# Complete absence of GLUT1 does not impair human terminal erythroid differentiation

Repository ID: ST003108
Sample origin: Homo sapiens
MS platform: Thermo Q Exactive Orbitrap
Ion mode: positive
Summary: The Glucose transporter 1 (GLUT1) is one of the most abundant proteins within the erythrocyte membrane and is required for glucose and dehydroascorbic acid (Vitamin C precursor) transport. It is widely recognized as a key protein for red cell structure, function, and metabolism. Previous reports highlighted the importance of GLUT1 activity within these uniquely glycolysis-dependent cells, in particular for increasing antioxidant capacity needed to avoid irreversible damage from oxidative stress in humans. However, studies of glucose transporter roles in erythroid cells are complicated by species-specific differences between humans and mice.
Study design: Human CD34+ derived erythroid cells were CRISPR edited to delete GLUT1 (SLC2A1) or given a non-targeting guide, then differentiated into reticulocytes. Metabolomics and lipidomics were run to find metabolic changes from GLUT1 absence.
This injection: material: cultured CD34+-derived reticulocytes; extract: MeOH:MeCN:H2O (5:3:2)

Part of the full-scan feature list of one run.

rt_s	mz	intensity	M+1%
61	149.0598	9.7e3	-
61	608.0884	1.9e5	-
61	203.0814	5.5e4	-
61	245.0995	1.4e4	-
61	195.1016	1.2e4	-
61	298.0814	1.2e4	-
62	126.1028	2.6e4	-
62	96.5154	2.3e4	-
62	197.1033	1.4e4	-
62	97.0766	1.4e4	-
62	133.0860	1.2e4	-
62	159.0836	1.1e4	-
62	103.0871	1.1e4	-
62	112.0761	1.1e4	-
62	89.0716	1.0e4	-
62	85.0768	1.5e5	-
62	138.0550	6.8e4	-
62	179.0927	6.0e4	-
62	89.0604	4.6e4	-
62	122.0715	4.2e4	-
62	189.0522	3.0e4	-
62	111.0921	2.9e4	-
62	168.1230	2.6e4	-
62	72.0691	2.2e4	-
62	262.1648	2.1e4	-
62	188.0917	1.7e4	-
62	93.0373	1.5e4	-
62	190.1073	1.4e4	-
62	84.0645	1.3e4	-
62	210.1125	1.3e4	-
62	96.0563	1.2e4	-
62	631.0741	1.2e4	-
62	195.1229	1.1e4	-
63	151.0965	2.7e5	7
63	116.0530	8.7e4	-
63	221.0920	8.3e4	-
63	75.0269	5.3e4	-
63	196.1543	3.9e4	-
63	609.0917	3.8e4	-
63	71.0864	1.4e4	-
63	211.9405	1.3e4	-
63	205.0900	1.3e4	-
63	115.0506	1.2e4	-
63	652.0523	1.1e4	-
63	167.0706	1.1e4	-
63	124.0588	1.0e4	-
63	401.0610	9.8e3	-
63	99.0142	4.4e4	-
63	168.0656	2.3e4	-
63	192.0514	1.4e4	-
63	142.0864	1.3e4	-
64	144.1019	2.2e4	-
64	177.9578	1.2e4	-
64	207.9852	8.9e3	-
64	87.5062	1.2e4	-
64	123.0407	1.0e4	-
65	72.9380	4.4e4	-
65	86.5063	1.3e4	-
65	204.2264	8.6e3	-
65	129.0548	8.4e3	-
65	99.0142	4.1e4	-
66	589.0443	1.2e4	-
66	93.6025	1.1e4	-
66	299.0135	1.1e4	-
66	111.0445	1.1e4	-
66	116.9766	1.1e4	-
66	169.9773	9.3e3	-
66	405.0092	6.9e4	-
66	290.1344	2.3e4	-
66	381.1072	1.1e4	-
66	239.1486	8.9e3	-
67	78.9997	1.2e4	-
67	200.0917	9.9e3	-
67	86.0071	1.7e4	-
68	87.0048	2.4e5	-
68	140.9618	1.3e4	-
68	116.9623	1.1e4	-
68	149.9529	1.0e4	-
68	101.5092	1.0e4	-
68	111.9848	8.6e3	-
68	140.0707	8.3e3	-
68	210.9327	1.2e4	-
69	99.0142	4.4e4	-
69	70.5152	8.7e3	-
70	112.9562	2.1e4	-
70	128.1071	1.8e4	-
70	584.0885	1.4e4	-
70	113.0350	1.0e4	-
70	74.0690	8.0e3	-
70	184.1445	7.8e3	-
71	378.1327	8.9e4	17
71	255.2317	3.0e4	-
71	100.9325	1.3e4	-
71	91.0578	1.1e4	-
71	742.1952	1.1e4	-
71	79.5203	1.0e4	-
71	520.1389	9.2e3	-
71	99.0142	4.6e4	-
71	87.0924	3.9e4	-
71	103.0871	1.2e4	-
